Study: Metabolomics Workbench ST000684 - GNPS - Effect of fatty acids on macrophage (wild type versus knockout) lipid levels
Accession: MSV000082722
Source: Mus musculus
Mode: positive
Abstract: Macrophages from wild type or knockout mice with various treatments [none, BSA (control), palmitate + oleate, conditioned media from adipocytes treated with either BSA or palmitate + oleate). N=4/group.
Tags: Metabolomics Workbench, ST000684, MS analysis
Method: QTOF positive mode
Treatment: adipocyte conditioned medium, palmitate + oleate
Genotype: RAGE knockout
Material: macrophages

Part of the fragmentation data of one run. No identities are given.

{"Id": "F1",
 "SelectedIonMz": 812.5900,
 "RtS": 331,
 "peaks": {"754.536": 100,"627.525": 87,"626.519": 16,"184.073": 13,"625.519": 11}}

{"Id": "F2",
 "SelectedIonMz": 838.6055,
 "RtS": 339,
 "peaks": {"780.553": 100,"838.607": 21,"184.073": 11}}

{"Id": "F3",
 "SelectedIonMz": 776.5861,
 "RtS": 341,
 "peaks": {"339.289": 100,"340.293": 98,"718.537": 49,"758.540": 10,"184.073": 8,"604.535": 7}}

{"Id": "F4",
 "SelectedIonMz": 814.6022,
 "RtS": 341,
 "peaks": {"814.594": 100,"756.552": 87,"184.072": 22,"625.517": 8,"629.539": 3}}

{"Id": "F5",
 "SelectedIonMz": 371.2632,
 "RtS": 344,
 "peaks": {"371.262": 100,"362.257": 45,"162.946": 33,"264.270": 25,"184.074": 10,"222.019": 6,"118.920": 6,"362.757": 5,"267.000": 5,"265.268": 5}}

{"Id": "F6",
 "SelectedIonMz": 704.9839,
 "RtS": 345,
 "peaks": {"184.072": 100,"185.075": 34,"186.077": 7,"124.999": 6,"686.565": 6}}

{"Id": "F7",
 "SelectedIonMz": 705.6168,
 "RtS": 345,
 "peaks": {"184.073": 100,"185.076": 58,"186.078": 32,"687.572": 13,"125.000": 6,"703.327": 5}}

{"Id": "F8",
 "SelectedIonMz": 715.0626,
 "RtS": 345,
 "peaks": {"704.578": 100,"703.574": 99,"184.073": 66,"666.483": 44,"667.488": 37,"542.493": 31,"715.059": 31,"574.490": 25,"543.494": 22,"705.582": 11}}

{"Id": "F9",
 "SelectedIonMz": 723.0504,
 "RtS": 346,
 "peaks": {"723.048": 100,"551.504": 18,"693.511": 6,"502.498": 6,"520.512": 6,"503.505": 4,"521.513": 4,"683.453": 2,"280.261": 2,"694.011": 2}}

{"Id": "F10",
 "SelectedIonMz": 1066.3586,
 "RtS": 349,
 "peaks": {"703.574": 100,"725.560": 61,"704.577": 56,"184.073": 20,"726.563": 18,"666.476": 12,"706.550": 12,"707.541": 9,"667.490": 8,"705.578": 8}}

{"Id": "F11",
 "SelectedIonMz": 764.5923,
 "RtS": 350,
 "peaks": {"579.525": 100,"706.538": 94,"623.504": 28,"578.523": 21,"184.073": 16,"577.519": 16}}

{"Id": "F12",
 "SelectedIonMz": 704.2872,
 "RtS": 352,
 "peaks": {"184.073": 100,"185.076": 29,"686.566": 7,"125.000": 4,"702.328": 3}}

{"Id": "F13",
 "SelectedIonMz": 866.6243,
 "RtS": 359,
 "peaks": {"866.625": 100,"808.572": 28,"184.072": 13,"807.574": 3}}

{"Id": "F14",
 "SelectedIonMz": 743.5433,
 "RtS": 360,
 "peaks": {"732.553": 100,"184.072": 43,"733.550": 22,"695.460": 19,"571.477": 8,"549.484": 5,"571.456": 4,"185.076": 4,"572.469": 3}}

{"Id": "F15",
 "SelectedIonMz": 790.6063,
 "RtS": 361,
 "peaks": {"732.552": 100,"184.073": 15,"605.541": 12,"649.520": 4}}

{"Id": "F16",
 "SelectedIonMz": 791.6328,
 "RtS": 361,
 "peaks": {"733.557": 100,"184.073": 14,"732.551": 9,"606.540": 5,"650.517": 4}}

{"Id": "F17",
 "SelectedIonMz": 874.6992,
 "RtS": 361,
 "peaks": {"732.554": 100,"874.690": 43,"816.582": 26,"184.070": 20,"787.467": 9,"814.547": 9,"830.576": 5,"814.511": 5,"689.443": 4,"733.550": 4}}

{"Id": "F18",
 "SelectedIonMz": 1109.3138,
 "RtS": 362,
 "peaks": {"754.531": 100,"732.549": 93,"1109.311": 28,"755.530": 26,"733.559": 25,"184.071": 10,"571.468": 8,"734.573": 5,"695.485": 4,"695.448": 3}}

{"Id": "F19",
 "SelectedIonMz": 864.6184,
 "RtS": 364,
 "peaks": {"806.569": 100,"864.626": 40,"540.533": 21,"184.073": 10,"522.523": 9,"679.565": 4}}

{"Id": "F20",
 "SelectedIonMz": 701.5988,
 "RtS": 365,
 "peaks": {"683.564": 100,"521.512": 53,"264.269": 29,"265.272": 24,"503.502": 16,"520.509": 11,"539.522": 8,"282.279": 4,"505.518": 3,"502.498": 3}}

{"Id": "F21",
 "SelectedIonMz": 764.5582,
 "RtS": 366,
 "peaks": {"623.502": 100,"579.524": 65,"578.522": 12,"184.072": 10,"577.524": 9}}

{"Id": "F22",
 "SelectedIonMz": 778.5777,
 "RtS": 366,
 "peaks": {"778.571": 100,"758.569": 70,"720.547": 50,"184.072": 36,"593.536": 6,"637.521": 5,"593.560": 3,"592.537": 3,"759.578": 2}}

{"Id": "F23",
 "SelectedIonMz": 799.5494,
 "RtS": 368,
 "peaks": {"799.554": 100,"627.530": 84,"614.528": 33,"600.510": 15,"341.296": 13,"627.568": 10,"782.595": 8,"613.534": 6,"184.072": 6,"739.555": 6}}

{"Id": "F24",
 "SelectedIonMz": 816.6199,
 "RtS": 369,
 "peaks": {"758.570": 100,"627.533": 50,"184.072": 15,"799.555": 5,"341.301": 4}}

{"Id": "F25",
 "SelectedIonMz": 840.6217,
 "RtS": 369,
 "peaks": {"782.570": 100,"655.558": 31,"184.073": 11,"654.553": 6,"653.552": 3}}

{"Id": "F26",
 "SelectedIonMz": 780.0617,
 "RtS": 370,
 "peaks": {"591.532": 100,"721.476": 91,"597.485": 63,"184.073": 23,"759.568": 20,"722.560": 20,"575.503": 16,"758.566": 13,"760.574": 13,"721.555": 10}}

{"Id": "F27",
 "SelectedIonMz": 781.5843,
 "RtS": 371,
 "peaks": {"184.073": 100,"592.537": 16,"722.479": 11,"598.485": 9,"758.569": 4,"780.071": 4}}

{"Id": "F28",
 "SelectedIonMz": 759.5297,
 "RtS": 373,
 "peaks": {"184.073": 100,"185.076": 37,"757.149": 8,"125.000": 5}}

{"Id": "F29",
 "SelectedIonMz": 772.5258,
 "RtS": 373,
 "peaks": {"772.534": 100,"385.273": 25,"388.261": 13,"631.507": 10,"184.073": 4,"361.273": 2,"508.284": 2,"720.562": 2,"412.261": 2,"185.076": 1}}

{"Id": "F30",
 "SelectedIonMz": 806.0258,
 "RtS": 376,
 "peaks": {"747.565": 100,"748.571": 98,"184.073": 48,"623.500": 40,"747.477": 21,"785.590": 7,"601.516": 7,"617.548": 7,"784.591": 5,"185.075": 5}}

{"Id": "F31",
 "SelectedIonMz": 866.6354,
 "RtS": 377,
 "peaks": {"808.584": 100,"866.631": 37,"184.072": 12}}

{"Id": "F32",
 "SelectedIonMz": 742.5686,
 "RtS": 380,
 "peaks": {"601.508": 100,"600.505": 17,"599.502": 11,"314.276": 7,"313.273": 4,"184.073": 4,"315.279": 4}}

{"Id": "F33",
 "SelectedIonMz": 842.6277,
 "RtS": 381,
 "peaks": {"842.623": 100,"784.582": 42,"184.072": 16}}

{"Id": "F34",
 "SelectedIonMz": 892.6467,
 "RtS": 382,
 "peaks": {"834.597": 100,"892.640": 90,"184.072": 15}}

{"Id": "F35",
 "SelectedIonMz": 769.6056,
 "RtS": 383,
 "peaks": {"580.536": 100,"579.534": 16,"628.529": 12,"752.551": 9}}

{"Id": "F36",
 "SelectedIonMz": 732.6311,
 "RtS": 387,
 "peaks": {"184.073": 100,"185.076": 20,"714.594": 7}}

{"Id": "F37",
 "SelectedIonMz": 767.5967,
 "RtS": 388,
 "peaks": {"626.521": 100,"184.073": 27,"625.518": 7,"339.288": 5,"340.293": 5,"185.076": 3}}

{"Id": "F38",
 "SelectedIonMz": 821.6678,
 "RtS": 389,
 "peaks": {"734.567": 100,"184.073": 19,"185.076": 3}}

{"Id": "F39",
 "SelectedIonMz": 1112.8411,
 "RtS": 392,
 "peaks": {"760.583": 100,"756.569": 34,"760.548": 26,"761.595": 24,"734.568": 16,"757.530": 14,"184.071": 13,"735.589": 11,"761.570": 8,"761.616": 8}}

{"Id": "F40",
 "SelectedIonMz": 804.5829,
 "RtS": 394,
 "peaks": {"804.571": 100,"605.545": 40,"663.534": 36,"184.071": 7,"760.586": 3,"619.560": 1,"635.535": 1,"760.557": 1}}

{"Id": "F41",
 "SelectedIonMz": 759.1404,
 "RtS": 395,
 "peaks": {"184.072": 100,"756.544": 15,"185.074": 14,"757.547": 11,"757.196": 5,"735.599": 4,"617.538": 4,"618.549": 4,"618.524": 3,"757.141": 3}}

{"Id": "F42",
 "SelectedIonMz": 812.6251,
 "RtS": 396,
 "peaks": {"627.532": 100,"184.072": 86,"185.076": 20,"725.532": 10,"341.305": 8,"186.077": 7,"628.532": 4}}

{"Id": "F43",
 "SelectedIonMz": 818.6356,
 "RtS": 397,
 "peaks": {"760.583": 100,"184.072": 14}}

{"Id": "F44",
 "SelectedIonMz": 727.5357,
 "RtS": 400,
 "peaks": {"727.538": 100,"586.524": 42,"363.279": 13,"362.275": 11,"364.277": 10,"365.264": 7,"366.265": 6,"361.273": 4,"585.518": 4,"367.270": 3}}

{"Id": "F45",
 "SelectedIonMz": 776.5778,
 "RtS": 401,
 "peaks": {"635.538": 100,"387.281": 40,"591.531": 32,"389.306": 20,"386.277": 20,"390.276": 17,"391.281": 11,"388.261": 10,"184.072": 9,"385.273": 9}}

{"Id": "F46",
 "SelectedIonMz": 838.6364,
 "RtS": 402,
 "peaks": {"653.549": 100,"184.073": 55,"185.076": 13,"751.544": 11,"186.076": 5,"654.549": 5,"835.938": 3}}

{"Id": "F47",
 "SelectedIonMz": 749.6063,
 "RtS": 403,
 "peaks": {"361.273": 100,"390.276": 74,"609.523": 58,"387.288": 50,"184.073": 41,"364.261": 22,"484.281": 11,"732.529": 9,"185.075": 7,"203.178": 5}}

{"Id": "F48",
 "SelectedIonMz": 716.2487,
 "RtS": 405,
 "peaks": {"575.503": 100,"184.073": 12,"577.517": 8,"609.264": 7,"601.518": 6,"575.542": 6,"554.552": 6,"681.550": 5,"681.517": 5}}

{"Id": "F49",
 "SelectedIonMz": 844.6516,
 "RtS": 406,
 "peaks": {"786.599": 100,"844.646": 26,"184.072": 11}}

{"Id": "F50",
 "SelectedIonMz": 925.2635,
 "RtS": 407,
 "peaks": {"925.267": 100,"810.599": 53,"355.066": 31,"838.608": 26,"810.627": 17,"372.101": 16,"371.098": 14,"890.208": 13,"430.089": 12,"356.075": 11}}

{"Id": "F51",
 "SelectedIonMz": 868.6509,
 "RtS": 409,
 "peaks": {"810.600": 100,"868.643": 49,"184.072": 10,"683.592": 6}}

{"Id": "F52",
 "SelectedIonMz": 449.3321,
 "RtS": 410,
 "peaks": {"449.337": 100,"59.063": 49,"366.197": 3}}

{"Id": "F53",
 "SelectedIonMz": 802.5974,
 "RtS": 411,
 "peaks": {"802.587": 100,"744.588": 83,"387.288": 19,"184.072": 12,"603.529": 9,"416.292": 9,"661.557": 8,"742.570": 4,"389.300": 3}}

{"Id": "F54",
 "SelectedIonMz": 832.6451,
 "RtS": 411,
 "peaks": {"774.600": 100,"832.649": 35,"184.072": 12,"604.535": 3}}

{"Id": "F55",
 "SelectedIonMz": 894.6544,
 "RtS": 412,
 "peaks": {"894.658": 100,"836.619": 64,"184.073": 14}}

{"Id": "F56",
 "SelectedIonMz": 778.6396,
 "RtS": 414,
 "peaks": {"720.590": 100,"637.552": 59,"184.072": 17,"414.307": 10,"415.311": 8,"413.305": 5,"593.551": 5,"365.264": 4,"388.291": 4,"364.261": 4}}

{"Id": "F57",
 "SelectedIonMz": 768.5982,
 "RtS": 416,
 "peaks": {"627.531": 100,"341.303": 19,"628.555": 8,"330.279": 4,"629.178": 3,"203.179": 3}}

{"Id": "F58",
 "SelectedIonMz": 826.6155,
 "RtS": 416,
 "peaks": {"826.605": 100,"627.530": 37,"768.552": 26,"641.578": 6,"184.073": 3,"341.304": 3,"808.656": 1,"628.536": 1}}

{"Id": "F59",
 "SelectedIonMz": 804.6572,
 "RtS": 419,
 "peaks": {"746.605": 100,"804.655": 18,"184.073": 12}}

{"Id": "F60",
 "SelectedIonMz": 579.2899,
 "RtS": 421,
 "peaks": {"301.141": 100,"579.290": 18}}

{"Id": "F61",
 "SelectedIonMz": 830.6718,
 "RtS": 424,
 "peaks": {"772.619": 100,"830.670": 29,"184.073": 12}}

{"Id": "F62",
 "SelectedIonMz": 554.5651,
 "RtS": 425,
 "peaks": {"536.529": 100,"265.271": 43,"264.268": 27,"266.275": 23,"518.517": 12,"283.281": 7,"534.523": 4,"282.279": 4,"253.271": 4,"506.520": 3}}

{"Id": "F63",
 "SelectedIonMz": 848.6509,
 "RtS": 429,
 "peaks": {"848.654": 100,"790.621": 96,"184.073": 19,"789.613": 14}}

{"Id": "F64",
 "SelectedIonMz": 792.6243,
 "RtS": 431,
 "peaks": {"792.627": 100,"607.559": 12,"184.073": 9,"734.575": 7,"651.531": 5,"185.077": 3,"606.546": 3,"186.079": 3,"605.550": 2,"774.527": 1}}

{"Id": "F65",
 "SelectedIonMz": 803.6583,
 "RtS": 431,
 "peaks": {"803.660": 100,"184.073": 22,"579.535": 13,"386.277": 1,"662.558": 1,"385.270": 1,"415.322": 1,"225.101": 1,"413.271": 1,"419.318": 1}}

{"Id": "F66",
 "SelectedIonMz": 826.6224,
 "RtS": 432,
 "peaks": {"826.627": 100,"664.627": 10,"184.073": 9,"646.607": 6,"767.496": 4,"627.535": 2,"753.559": 2,"766.501": 2,"766.535": 1,"612.555": 1}}

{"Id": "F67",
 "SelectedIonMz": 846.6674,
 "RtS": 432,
 "peaks": {"788.614": 100,"846.667": 23,"184.073": 10}}

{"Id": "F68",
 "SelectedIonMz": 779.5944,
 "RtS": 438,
 "peaks": {"388.293": 100,"387.290": 87,"638.558": 66,"392.291": 47,"393.296": 40,"761.566": 9,"362.278": 8,"361.275": 8,"511.302": 7,"418.308": 7}}

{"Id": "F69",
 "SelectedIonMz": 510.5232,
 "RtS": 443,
 "peaks": {"510.520": 100,"492.510": 29,"493.489": 28,"254.286": 26,"272.298": 8,"461.440": 3,"461.420": 3,"443.422": 2,"475.448": 2,"256.260": 2}}

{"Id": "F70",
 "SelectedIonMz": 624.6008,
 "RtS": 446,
 "peaks": {"624.598": 100,"59.063": 13,"353.269": 4,"589.505": 4,"264.271": 3,"547.486": 3,"607.581": 3,"301.141": 2,"589.581": 2,"557.533": 2}}

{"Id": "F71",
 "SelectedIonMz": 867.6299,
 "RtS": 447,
 "peaks": {"589.479": 100,"301.141": 25,"780.588": 7,"184.073": 5,"791.651": 4}}

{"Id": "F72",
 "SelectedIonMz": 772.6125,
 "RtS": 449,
 "peaks": {"772.609": 100,"631.565": 61,"184.073": 11}}

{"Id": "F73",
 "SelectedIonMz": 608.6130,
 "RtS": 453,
 "peaks": {"552.337": 100,"496.265": 57,"440.204": 38,"384.146": 23,"496.286": 21,"591.616": 21,"383.166": 19,"591.532": 18,"495.278": 18,"495.259": 12}}

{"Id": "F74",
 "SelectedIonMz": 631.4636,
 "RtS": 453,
 "peaks": {"631.470": 100,"264.267": 18,"265.270": 14,"613.615": 8,"282.285": 4,"614.544": 4,"252.267": 3,"601.602": 2,"600.588": 2,"613.593": 1}}

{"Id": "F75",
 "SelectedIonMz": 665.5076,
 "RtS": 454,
 "peaks": {"665.504": 100,"609.395": 19,"553.333": 11,"497.273": 9,"496.272": 7,"552.331": 5,"608.400": 4,"441.214": 2,"440.211": 1,"495.269": 1}}

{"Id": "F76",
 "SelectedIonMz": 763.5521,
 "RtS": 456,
 "peaks": {"763.541": 100,"578.522": 81,"184.073": 25,"101.108": 18,"577.513": 8,"185.077": 6,"579.543": 4}}

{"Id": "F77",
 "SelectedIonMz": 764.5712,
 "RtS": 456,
 "peaks": {"764.564": 100,"579.529": 54,"663.454": 12,"102.128": 7,"607.385": 4,"101.108": 3,"184.073": 2,"551.316": 2}}

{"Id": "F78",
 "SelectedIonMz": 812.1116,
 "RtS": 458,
 "peaks": {"627.533": 100,"184.073": 51,"809.648": 50,"787.670": 40,"788.671": 36,"752.578": 32,"753.584": 27,"628.585": 17,"751.584": 14,"750.585": 12}}

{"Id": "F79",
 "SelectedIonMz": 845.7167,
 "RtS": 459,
 "peaks": {"787.667": 100,"845.714": 18,"184.073": 18}}

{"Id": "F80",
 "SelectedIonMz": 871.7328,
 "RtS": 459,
 "peaks": {"813.683": 100,"871.736": 17,"184.073": 14}}

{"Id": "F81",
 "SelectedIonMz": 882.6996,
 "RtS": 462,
 "peaks": {"824.640": 100,"604.495": 62,"603.493": 26,"683.594": 23,"301.141": 13,"184.073": 6,"302.141": 6}}

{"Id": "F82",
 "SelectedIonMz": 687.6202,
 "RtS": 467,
 "peaks": {"670.545": 100,"340.293": 77,"339.289": 75,"392.289": 54,"313.271": 51,"652.541": 48,"391.287": 35,"149.023": 29,"314.272": 28,"388.294": 21}}

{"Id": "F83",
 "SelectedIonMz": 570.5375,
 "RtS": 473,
 "peaks": {"535.508": 100,"553.515": 65,"552.503": 62,"313.272": 44,"285.242": 41,"314.276": 17,"570.544": 16,"311.258": 10,"339.287": 5}}

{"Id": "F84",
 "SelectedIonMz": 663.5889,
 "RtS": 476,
 "peaks": {"646.547": 100,"628.536": 69,"495.266": 49,"607.388": 49,"551.327": 43,"313.273": 40,"314.276": 39,"390.309": 36,"389.305": 22,"339.290": 19}}

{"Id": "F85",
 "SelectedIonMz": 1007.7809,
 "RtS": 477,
 "peaks": {"617.511": 100,"413.266": 67,"1007.785": 55}}

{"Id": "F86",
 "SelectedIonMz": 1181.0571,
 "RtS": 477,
 "peaks": {"612.555": 100,"577.516": 57,"551.500": 54,"1181.063": 31,"313.273": 31,"586.539": 26,"339.288": 23,"595.527": 12,"569.514": 5}}

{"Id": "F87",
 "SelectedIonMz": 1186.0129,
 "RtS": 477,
 "peaks": {"617.511": 100,"1186.021": 39,"591.495": 37}}

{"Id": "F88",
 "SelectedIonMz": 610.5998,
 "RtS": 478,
 "peaks": {"610.608": 100,"575.504": 37,"339.289": 26,"311.259": 20,"593.590": 18,"593.566": 11,"59.062": 9,"577.513": 9,"575.586": 9,"313.274": 8}}

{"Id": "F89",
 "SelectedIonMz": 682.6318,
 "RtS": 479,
 "peaks": {"682.624": 100,"665.461": 61,"88.114": 24,"609.396": 16,"553.333": 7,"497.270": 7,"664.610": 6,"647.542": 5,"552.331": 4,"383.300": 4}}

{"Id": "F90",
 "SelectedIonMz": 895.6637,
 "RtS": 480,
 "peaks": {"617.510": 100,"895.666": 36,"301.140": 20,"808.619": 6}}

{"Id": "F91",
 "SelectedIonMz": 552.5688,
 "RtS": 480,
 "peaks": {"552.570": 100,"534.552": 27,"268.298": 23,"264.268": 14,"535.555": 8,"534.514": 7,"284.294": 7,"286.309": 5,"516.518": 4,"535.490": 3}}

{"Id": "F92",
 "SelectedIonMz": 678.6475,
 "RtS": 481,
 "peaks": {"59.063": 100,"580.532": 51,"661.454": 46,"661.596": 41,"643.569": 37,"661.555": 31,"563.530": 28,"605.518": 26,"620.586": 21,"605.494": 21}}

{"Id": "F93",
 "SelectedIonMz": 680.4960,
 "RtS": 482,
 "peaks": {"663.452": 100,"607.390": 30,"551.325": 21,"495.264": 17,"59.063": 10,"439.202": 3}}

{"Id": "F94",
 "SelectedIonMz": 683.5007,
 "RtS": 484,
 "peaks": {"683.496": 100,"429.086": 13,"341.013": 9,"355.072": 8,"666.457": 3,"221.082": 3,"281.050": 2,"207.030": 2,"295.106": 1,"400.987": 1}}

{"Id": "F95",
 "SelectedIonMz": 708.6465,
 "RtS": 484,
 "peaks": {"88.113": 100,"663.450": 65,"593.585": 56,"673.609": 47,"523.476": 33,"184.079": 29,"691.492": 29,"551.318": 26,"607.374": 24,"593.498": 23}}

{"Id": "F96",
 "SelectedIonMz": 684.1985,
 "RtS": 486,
 "peaks": {"684.201": 100,"429.088": 22,"341.017": 16,"355.071": 9,"221.082": 4,"281.048": 3,"400.986": 3,"207.031": 2,"267.001": 2,"147.065": 1}}

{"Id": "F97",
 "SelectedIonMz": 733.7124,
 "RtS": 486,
 "peaks": {"733.712": 100,"184.073": 29,"88.113": 18,"628.605": 12,"651.521": 8,"185.075": 7,"313.284": 7,"314.274": 5,"628.622": 4,"592.559": 4}}

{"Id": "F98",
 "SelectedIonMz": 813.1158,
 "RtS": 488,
 "peaks": {"184.071": 100,"628.535": 75,"633.637": 17,"341.307": 7,"627.561": 6,"651.647": 6,"795.685": 6,"811.091": 5,"650.619": 5,"627.517": 5}}

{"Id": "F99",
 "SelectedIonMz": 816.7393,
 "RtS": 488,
 "peaks": {"184.073": 100,"185.075": 38,"798.691": 20,"814.091": 9,"125.000": 6}}

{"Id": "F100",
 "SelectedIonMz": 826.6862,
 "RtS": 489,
 "peaks": {"815.699": 100,"826.675": 38,"816.697": 37,"778.608": 20,"184.073": 20,"654.618": 8,"685.609": 5,"779.628": 3}}

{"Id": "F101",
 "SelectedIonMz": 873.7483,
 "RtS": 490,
 "peaks": {"815.700": 100,"873.746": 27,"184.072": 14}}

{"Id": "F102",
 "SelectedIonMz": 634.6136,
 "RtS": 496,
 "peaks": {"616.599": 100,"634.604": 57,"264.267": 17,"262.252": 16,"598.589": 11,"250.251": 8,"617.548": 5}}

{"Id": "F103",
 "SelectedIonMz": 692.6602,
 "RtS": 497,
 "peaks": {"692.651": 100,"577.516": 73,"414.268": 61,"413.265": 36,"675.584": 35,"301.139": 20,"657.577": 16,"302.144": 12,"418.336": 11,"314.277": 10}}

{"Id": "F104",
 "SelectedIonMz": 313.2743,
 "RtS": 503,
 "peaks": {"313.273": 100,"149.022": 17,"91.055": 12,"205.084": 4,"257.245": 2,"57.073": 2,"95.087": 2,"239.235": 2,"71.087": 1,"85.103": 1}}

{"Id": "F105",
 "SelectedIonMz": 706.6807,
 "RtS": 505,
 "peaks": {"706.679": 100,"59.063": 21,"630.613": 11,"648.626": 2,"264.268": 2,"605.607": 1,"612.609": 1,"704.421": 1}}

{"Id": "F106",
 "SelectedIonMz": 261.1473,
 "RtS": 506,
 "peaks": {"98.976": 100,"160.034": 67,"219.115": 32,"99.982": 24,"141.001": 23,"201.067": 20,"159.999": 20,"140.000": 18,"158.999": 13,"180.979": 10}}

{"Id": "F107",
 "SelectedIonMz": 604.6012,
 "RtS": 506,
 "peaks": {"604.595": 100,"264.268": 46,"586.590": 12,"282.279": 8,"252.267": 5,"574.592": 3,"340.355": 1}}

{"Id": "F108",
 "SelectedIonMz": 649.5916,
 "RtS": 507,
 "peaks": {"631.619": 100,"264.268": 36,"265.272": 30,"613.610": 24,"282.279": 8,"601.608": 6,"283.282": 6,"252.268": 5,"253.271": 3}}

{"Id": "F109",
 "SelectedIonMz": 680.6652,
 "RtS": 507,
 "peaks": {"680.663": 100,"663.451": 40,"59.063": 13,"607.388": 13,"551.328": 7,"495.264": 6,"604.599": 4,"409.333": 3,"575.508": 2,"381.302": 2}}

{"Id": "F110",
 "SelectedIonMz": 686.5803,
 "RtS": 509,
 "peaks": {"686.588": 100,"391.283": 36,"279.158": 12,"149.023": 11,"604.539": 4,"205.085": 3,"167.035": 3,"408.310": 2,"415.319": 1,"459.403": 1}}

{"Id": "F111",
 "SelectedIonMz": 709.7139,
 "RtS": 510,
 "peaks": {"709.709": 100,"88.113": 17,"622.615": 6,"604.590": 4,"650.651": 3,"632.612": 3,"604.618": 3,"692.472": 3,"59.064": 3,"551.501": 3}}

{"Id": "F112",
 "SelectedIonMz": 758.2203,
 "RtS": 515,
 "peaks": {"758.221": 100,"281.051": 17,"503.107": 13,"429.087": 8,"341.018": 8,"415.040": 5,"355.069": 5,"221.085": 3,"147.065": 2,"207.034": 1}}

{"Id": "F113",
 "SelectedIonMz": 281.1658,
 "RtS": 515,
 "peaks": {"151.028": 100,"150.026": 89,"149.022": 58,"281.164": 23,"207.091": 18,"206.089": 8,"121.028": 4,"122.031": 4,"205.085": 4}}

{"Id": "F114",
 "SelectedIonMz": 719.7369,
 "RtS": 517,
 "peaks": {"719.730": 100,"604.540": 56,"578.520": 27,"88.112": 22,"618.599": 12,"702.630": 9,"618.628": 9,"419.352": 9,"684.610": 7,"702.593": 7}}

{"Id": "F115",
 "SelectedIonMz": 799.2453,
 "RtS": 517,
 "peaks": {"799.240": 100,"392.288": 68,"391.288": 66,"149.022": 22,"59.063": 14,"614.550": 13,"781.673": 11,"781.698": 11,"659.594": 10,"739.605": 9}}

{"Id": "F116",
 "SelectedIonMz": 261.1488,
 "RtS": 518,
 "peaks": {"98.974": 100,"140.003": 51,"99.979": 34,"160.032": 30,"226.182": 26,"159.033": 25,"219.093": 23,"159.995": 22,"158.996": 22,"141.005": 16}}

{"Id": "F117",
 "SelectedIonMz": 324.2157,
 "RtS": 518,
 "peaks": {"324.213": 100,"149.023": 43,"279.160": 39,"205.082": 22,"86.098": 10,"282.176": 10,"223.122": 9,"307.195": 7,"307.238": 6,"84.084": 6}}

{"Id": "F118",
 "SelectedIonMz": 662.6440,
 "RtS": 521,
 "peaks": {"644.632": 100,"662.650": 53,"264.268": 23,"278.281": 9,"626.624": 8,"282.277": 3}}
